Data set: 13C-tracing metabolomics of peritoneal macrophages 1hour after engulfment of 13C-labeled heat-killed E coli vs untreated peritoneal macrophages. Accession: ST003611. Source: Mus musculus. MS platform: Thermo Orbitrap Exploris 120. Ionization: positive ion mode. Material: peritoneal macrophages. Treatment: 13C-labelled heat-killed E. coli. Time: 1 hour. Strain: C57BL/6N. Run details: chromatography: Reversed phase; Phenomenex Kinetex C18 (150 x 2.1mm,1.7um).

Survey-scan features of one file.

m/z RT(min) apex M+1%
215.164 2.07 1.8e5 -
197.154 2.07 1.6e5 -
76.039 2.07 1.5e5 -
508.376 2.07 1.4e5 -
314.337 2.07 1.4e5 -
816.704 2.07 1.2e5 -
283.191 2.07 7.5e4 -
488.311 2.07 7.5e4 -
748.609 2.07 7.0e4 -
480.345 2.07 7.7e5 27
415.212 2.07 5.3e5 -
260.168 2.07 3.7e5 -
474.358 2.07 1.2e5 -
318.350 2.07 8.8e4 -
111.117 2.07 8.4e4 -
367.209 2.07 6.5e4 -
519.139 2.07 6.4e4 -
704.539 2.07 6.2e4 -
693.563 2.08 2.6e5 -
799.669 2.08 2.3e5 -
272.295 2.08 1.6e5 -
350.294 2.08 1.2e5 -
281.295 2.08 1.1e6 19
298.347 2.08 5.1e5 20
330.337 2.08 2.5e5 -
423.235 2.08 1.6e5 -
225.149 2.08 1.2e5 -
454.293 2.08 1.1e5 -
558.421 2.08 1.0e5 -
210.185 2.08 8.7e4 -
445.314 2.08 8.5e4 -
383.243 2.08 8.0e4 -
431.756 2.08 7.2e4 -
396.332 2.08 6.7e4 -
779.578 2.08 6.3e4 -
746.571 2.09 9.8e5 48
744.591 2.09 7.2e5 -
718.541 2.09 4.1e5 -
742.538 2.09 2.5e5 -
720.582 2.09 2.5e5 -
700.528 2.09 2.1e5 45
255.232 2.09 2.1e5 -
225.196 2.09 1.9e5 -
703.544 2.09 1.9e5 -
339.289 2.09 1.8e5 -
99.014 2.09 1.7e5 -
746.602 2.09 1.6e5 -
511.303 2.09 1.5e5 -
418.280 2.09 1.2e5 -
239.161 2.09 1.0e5 -
484.385 2.09 9.3e4 -
79.842 2.09 9.1e4 -
563.377 2.09 7.6e4 -
241.180 2.09 7.6e4 -
729.563 2.09 7.3e4 -
620.392 2.09 6.8e4 -
401.287 2.09 6.3e4 -
311.185 2.09 6.7e5 17
774.602 2.09 3.4e5 46
815.695 2.09 3.0e5 -
331.002 2.09 1.9e5 -
81.395 2.09 1.8e5 -
333.167 2.09 1.3e5 -
716.560 2.09 9.1e4 -
403.139 2.09 8.9e4 -
738.637 2.09 8.1e4 -
90.410 2.09 7.9e4 -
267.196 2.09 6.4e4 -
452.277 2.09 6.1e4 -
110.071 2.10 7.6e5 -
327.008 2.10 6.7e5 -
329.005 2.10 6.1e5 -
429.399 2.10 5.6e5 -
450.358 2.10 3.4e5 -
789.621 2.10 2.5e5 -
242.284 2.10 1.7e5 -
258.338 2.10 1.1e5 -
268.300 2.10 1.1e5 -
235.132 2.10 9.1e4 -
341.353 2.10 8.5e4 -
789.675 2.10 8.2e4 -
530.390 2.10 8.2e4 -
302.364 2.10 7.9e4 -
151.098 2.10 7.8e4 -
168.080 2.10 6.1e4 -
785.590 2.10 5.5e5 -
209.154 2.10 4.2e5 17
745.594 2.10 3.6e5 -
772.586 2.10 3.0e5 44
427.392 2.10 2.3e5 -
199.180 2.10 1.5e5 -
299.183 2.10 1.0e5 -
533.285 2.10 9.6e4 -
771.609 2.10 8.9e4 -
425.386 2.10 8.4e4 -
828.553 2.10 7.0e4 -
810.528 2.10 6.4e4 -
837.620 2.11 2.8e5 -
595.884 2.11 1.0e5 -
442.337 2.11 9.5e4 -
284.295 2.11 2.8e5 -
329.270 2.11 2.5e5 35
571.393 2.11 2.4e5 69
151.112 2.11 1.5e5 -
385.346 2.11 1.3e5 -
675.516 2.11 1.1e5 -
593.406 2.11 1.1e5 -
169.122 2.11 7.3e4 -
416.396 2.11 1.3e6 -
402.358 2.11 1.1e6 23
453.168 2.11 9.3e5 26
846.443 2.11 8.3e5 49
814.546 2.11 5.0e5 65
549.380 2.11 4.3e5 74
414.389 2.11 4.1e5 -
551.857 2.11 3.8e5 72
255.582 2.11 3.5e5 32
867.372 2.11 3.0e5 45
397.201 2.11 2.7e5 -
573.871 2.11 2.2e5 56
119.084 2.11 2.1e5 -
444.368 2.11 1.7e5 -
271.188 2.11 1.7e5 -
235.069 2.11 1.6e5 -
177.127 2.11 1.6e5 -
616.177 2.11 1.5e5 -
177.055 2.11 1.3e5 -
149.023 2.11 8.5e4 -
211.169 2.11 8.1e4 -
851.398 2.12 8.0e5 56
281.138 2.12 5.4e5 20
235.133 2.12 3.7e5 -
203.081 2.12 2.5e5 -
532.322 2.12 2.1e5 -
295.118 2.12 2.0e5 -
299.149 2.12 1.9e5 -
276.096 2.12 1.6e5 -
135.081 2.12 1.5e5 -
531.274 2.12 1.4e5 -
119.086 2.12 1.3e5 -
277.177 2.12 8.6e4 -
332.331 2.12 1.3e6 24
295.190 2.12 1.1e6 19
527.366 2.12 7.0e5 49
529.844 2.12 5.8e5 58
172.170 2.12 2.7e5 -
476.374 2.12 1.1e5 -
507.831 2.13 9.9e5 57
505.353 2.13 8.7e5 61
371.327 2.13 7.5e5 20
510.309 2.13 2.8e5 63
111.092 2.13 2.3e5 -
255.195 2.13 1.1e5 -
367.336 2.13 1.0e5 -
219.138 2.13 9.5e4 -
82.048 2.13 8.2e4 -
488.295 2.13 5.5e5 51
836.617 2.13 5.4e5 -
536.166 2.13 2.4e5 -
370.367 2.13 2.4e5 -
728.559 2.13 1.7e5 -
183.174 2.13 1.6e5 -
474.827 2.13 1.1e5 -
165.164 2.13 1.0e5 -
727.547 2.13 7.1e4 -
202.078 2.14 1.3e6 -
466.282 2.14 6.6e5 59
201.185 2.14 4.8e5 17
904.621 2.14 2.5e5 -
774.637 2.14 1.5e5 -
909.576 2.14 1.2e5 -
206.190 2.14 1.0e5 -
622.453 2.14 9.2e4 -
381.330 2.14 9.1e4 -
378.212 2.14 7.2e4 -
444.269 2.14 8.6e5 41
860.594 2.14 6.3e5 54
865.550 2.14 3.1e5 52
428.373 2.14 2.3e5 -
819.610 2.14 1.8e5 -
743.542 2.14 1.4e5 -
578.273 2.14 1.4e5 -
730.574 2.14 1.3e5 -
430.801 2.14 1.2e5 -
583.382 2.14 9.8e4 -
858.599 2.14 9.1e4 -
617.180 2.14 7.2e4 -
417.301 2.15 1.3e6 51
373.295 2.15 9.7e5 18
391.305 2.15 7.3e5 22
705.589 2.15 4.4e5 -
355.284 2.15 3.4e5 -
372.347 2.15 2.3e5 -
137.133 2.15 2.1e5 -
343.267 2.15 1.9e5 -
706.502 2.15 1.1e5 -
578.427 2.15 1.1e5 -
84.286 2.15 9.9e4 -
153.127 2.15 8.9e4 -
251.164 2.15 8.7e4 -
